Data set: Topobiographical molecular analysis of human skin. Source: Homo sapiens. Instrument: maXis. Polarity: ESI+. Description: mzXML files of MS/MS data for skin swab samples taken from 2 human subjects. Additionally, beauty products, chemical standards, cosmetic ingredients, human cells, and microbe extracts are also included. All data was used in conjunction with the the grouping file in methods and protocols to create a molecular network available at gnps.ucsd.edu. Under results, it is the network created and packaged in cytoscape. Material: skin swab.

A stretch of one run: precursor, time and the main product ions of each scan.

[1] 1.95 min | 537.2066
{"productMz": [97.0316, 139.0481, 193.0160, 223.0860, 224.1065, 225.1099, 299.1516, 337.1028, 338.1065, 339.1093, 355.0536, 365.1319, 366.1326, 393.0504],
 "h": [50, 87, 52, 54, 52, 66, 72, 999, 147, 60, 60, 121, 60, 54]}

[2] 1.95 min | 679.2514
{"productMz": [337.1007, 338.1089, 339.1092, 365.1342, 366.1364],
 "h": [467, 92, 48, 999, 165]}

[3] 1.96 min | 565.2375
{"productMz": [113.0689, 188.1307, 223.0928, 225.1092, 238.0371, 271.1245, 291.0837, 337.1020, 356.1108, 365.1355, 366.1396, 368.1471, 374.1778, 422.6938],
 "h": [48, 48, 59, 69, 51, 51, 65, 124, 51, 999, 501, 51, 50, 55]}

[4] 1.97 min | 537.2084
{"productMz": [124.0456, 139.0388, 147.0754, 223.0899, 225.1124, 253.0420, 263.9671, 276.9994, 291.0843, 299.0554, 303.0833, 337.1036, 338.1079, 365.1320],
 "h": [64, 59, 59, 102, 142, 81, 74, 62, 64, 62, 76, 999, 323, 114]}

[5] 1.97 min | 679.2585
{"productMz": [98.0940, 139.0388, 187.0796, 221.0101, 309.1021, 328.9573, 337.1029, 338.1067, 365.0277, 365.1339, 366.1389, 367.1432, 387.1212, 470.1875],
 "h": [46, 45, 43, 43, 46, 43, 526, 98, 51, 999, 279, 69, 45, 48]}

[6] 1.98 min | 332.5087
{"productMz": [105.0315, 120.0804, 121.0852, 130.1007, 143.1144, 145.0450, 149.0589, 150.0605, 257.0775, 268.0625, 270.1858, 274.9220, 315.1224, 330.6651],
 "h": [203, 206, 79, 89, 79, 82, 999, 136, 79, 79, 82, 89, 155, 86]}

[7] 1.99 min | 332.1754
{"productMz": [105.0312, 149.0585, 150.0643, 153.0222, 169.0505, 222.1288, 223.0275, 251.1575, 260.0540, 264.1449, 313.0913, 315.1191, 316.1207, 332.1740],
 "h": [219, 999, 168, 70, 67, 70, 67, 76, 70, 79, 76, 143, 107, 188]}

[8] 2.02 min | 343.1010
{"productMz": [105.0326, 106.0368, 123.0445, 138.0255, 140.0502, 151.0365, 161.0916, 163.0745, 164.0748, 181.0489, 235.1380, 265.1246, 275.0324, 333.0553],
 "h": [676, 159, 46, 65, 54, 52, 46, 999, 139, 335, 48, 50, 52, 65]}

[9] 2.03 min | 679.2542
{"productMz": [337.1031, 338.1062, 365.1346, 366.1355, 367.1395],
 "h": [505, 149, 999, 160, 49]}

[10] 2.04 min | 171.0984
{"productMz": [93.0335, 105.0702, 109.0265, 111.0079, 125.0573, 126.0287, 141.0534, 142.0580, 146.0405, 151.0370, 151.0710, 169.0488, 169.0856, 171.0983],
 "h": [21, 16, 28, 23, 32, 32, 179, 33, 15, 21, 19, 190, 15, 999]}

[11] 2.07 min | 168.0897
{"productMz": [109.0298, 111.0434, 117.0900, 118.0943, 125.0599, 126.0279, 131.1048, 141.0550, 149.0228, 149.1167, 150.1217, 151.0381, 151.0746, 168.0883],
 "h": [134, 63, 143, 123, 134, 110, 125, 269, 69, 999, 146, 105, 63, 493]}

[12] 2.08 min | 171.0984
{"productMz": [113.0098, 114.0456, 125.0612, 126.0331, 126.0621, 141.0536, 142.0596, 151.0382, 151.0733, 154.0248, 155.0258, 169.0495, 169.0937, 171.0986],
 "h": [16, 19, 42, 16, 21, 110, 23, 17, 26, 15, 16, 88, 16, 999]}

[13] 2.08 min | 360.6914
{"productMz": [105.0319, 163.0744, 164.0769, 167.0695, 181.0470, 199.0712, 253.0934, 270.1414, 328.9322, 343.1446, 345.1296, 356.1937, 357.2036, 359.1175],
 "h": [647, 999, 209, 240, 229, 100, 134, 92, 87, 148, 87, 290, 98, 84]}

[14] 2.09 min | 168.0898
{"productMz": [117.0898, 118.0911, 123.0468, 126.0313, 131.1065, 139.0740, 141.0559, 144.0674, 149.1166, 150.1200, 151.0396, 153.0873, 166.1422, 168.0892],
 "h": [213, 48, 50, 79, 276, 66, 72, 62, 999, 135, 66, 77, 48, 972]}

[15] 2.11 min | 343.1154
{"productMz": [105.0332, 106.0361, 120.0796, 123.0438, 131.0891, 153.0518, 163.0750, 164.0772, 171.0967, 181.0455, 193.0507, 223.0751, 312.0769, 343.1158],
 "h": [378, 66, 61, 90, 57, 63, 999, 111, 101, 81, 129, 61, 66, 190]}

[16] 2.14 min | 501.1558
{"productMz": [129.1013, 134.0948, 137.0575, 154.0617, 168.0592, 172.0648, 209.9357, 303.1248, 307.0710, 308.7001, 349.1554, 351.1011, 355.1134, 501.1568],
 "h": [78, 53, 202, 57, 51, 55, 57, 63, 53, 55, 53, 55, 53, 999]}

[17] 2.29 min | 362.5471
{"productMz": [105.0325, 115.0372, 129.1011, 143.1147, 163.0229, 163.0734, 164.0788, 168.1172, 171.1114, 186.1243, 243.1284, 278.1887, 330.1268, 343.1526],
 "h": [193, 52, 92, 126, 54, 999, 117, 54, 134, 57, 57, 57, 59, 57]}

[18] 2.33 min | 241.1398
{"productMz": [105.0305, 123.0445, 132.0988, 133.1021, 138.1003, 154.0371, 163.0740, 163.1066, 197.1264, 197.1702, 198.1320, 239.0903, 239.1211, 241.1398],
 "h": [117, 155, 647, 98, 95, 95, 106, 102, 333, 148, 163, 254, 356, 999]}

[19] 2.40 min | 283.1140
{"productMz": [176.0281, 191.0242, 196.0664, 209.0783, 209.1155, 212.0585, 218.0527, 241.0126, 247.2345, 263.1468, 265.1418, 267.1567, 281.1326, 283.1141],
 "h": [93, 90, 136, 90, 158, 80, 87, 118, 80, 87, 114, 80, 519, 999]}

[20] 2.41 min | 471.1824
{"productMz": [116.0749, 140.0448, 149.0544, 181.0486, 209.0806, 225.0753, 234.0850, 243.0861, 244.0891, 284.1996, 293.1042, 341.1336, 355.2283, 471.1828],
 "h": [34, 50, 42, 42, 59, 44, 37, 107, 44, 38, 42, 34, 58, 999]}

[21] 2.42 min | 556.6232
{"productMz": [110.0703, 129.0995, 186.1229, 215.1398, 221.1049, 235.0938, 253.0915, 299.1499, 337.1040, 347.1478, 348.1496, 365.1328, 366.1532, 556.6259],
 "h": [87, 94, 73, 71, 85, 73, 118, 75, 71, 195, 87, 145, 83, 999]}

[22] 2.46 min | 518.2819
{"productMz": [110.0691, 129.1003, 171.0774, 181.0484, 189.0845, 199.0720, 226.1140, 236.0903, 253.0882, 317.1371, 337.1014, 377.1063, 413.2506, 518.2831],
 "h": [138, 162, 132, 141, 98, 110, 116, 126, 156, 120, 236, 98, 116, 999]}

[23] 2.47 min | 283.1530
{"productMz": [112.1237, 114.9667, 128.0588, 134.0350, 145.0450, 149.0955, 201.1317, 221.1150, 225.1077, 249.0457, 251.0847, 265.1394, 266.1469, 281.1355],
 "h": [116, 112, 112, 121, 157, 112, 125, 139, 148, 116, 237, 296, 157, 999]}

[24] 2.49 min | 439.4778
{"productMz": [106.0496, 110.0699, 221.0778, 253.0913, 365.1943, 408.9606, 430.4719, 430.7199, 430.9729, 431.2310, 434.9731, 435.2252, 435.4768, 439.4776],
 "h": [346, 316, 193, 202, 153, 148, 456, 409, 155, 174, 643, 566, 259, 999]}

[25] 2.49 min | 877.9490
{"productMz": [320.2106, 652.8349, 653.3558, 661.8391, 702.8718, 711.8829, 759.3981, 760.9124, 767.9119, 768.4203, 825.4042, 825.9320, 868.9375, 877.9474],
 "h": [62, 87, 76, 89, 65, 71, 82, 85, 98, 127, 82, 65, 129, 999]}

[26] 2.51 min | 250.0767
{"productMz": [121.0403, 138.0630, 177.1033, 185.0404, 188.0218, 193.0611, 200.9994, 207.0222, 221.0457, 231.0316, 233.0698, 235.0956, 240.1246, 250.0773],
 "h": [92, 80, 86, 80, 99, 216, 83, 86, 108, 83, 76, 76, 92, 999]}

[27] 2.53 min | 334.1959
{"productMz": [102.0517, 105.0339, 147.0744, 149.0593, 150.0641, 160.1338, 173.1268, 175.0700, 219.1388, 229.1577, 230.1590, 247.1640, 316.1821, 332.2072],
 "h": [133, 247, 192, 999, 208, 966, 133, 199, 117, 192, 114, 257, 172, 114]}

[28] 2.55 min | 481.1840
{"productMz": [122.0333, 137.0589, 138.0628, 151.0726, 169.0505, 194.0726, 205.0815, 252.0761, 265.0815, 285.1115, 297.1123, 315.1228, 339.1214, 433.1626],
 "h": [164, 999, 160, 143, 136, 147, 126, 123, 208, 143, 157, 413, 235, 126]}

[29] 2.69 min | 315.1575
{"productMz": [103.0526, 105.0323, 115.0531, 120.0789, 149.0592, 150.0609, 151.0374, 199.0723, 211.0756, 225.0925, 279.1359, 280.1399, 295.1283, 313.1537],
 "h": [163, 320, 98, 306, 999, 110, 466, 88, 100, 86, 222, 86, 110, 91]}

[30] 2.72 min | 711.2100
{"productMz": [147.0778, 148.0656, 182.0533, 240.1522, 325.1605, 362.0483, 365.1328, 366.1374, 389.1228, 406.7065, 409.1800, 549.1512, 557.0854, 711.2114],
 "h": [86, 86, 86, 86, 86, 89, 522, 369, 121, 86, 92, 124, 89, 999]}
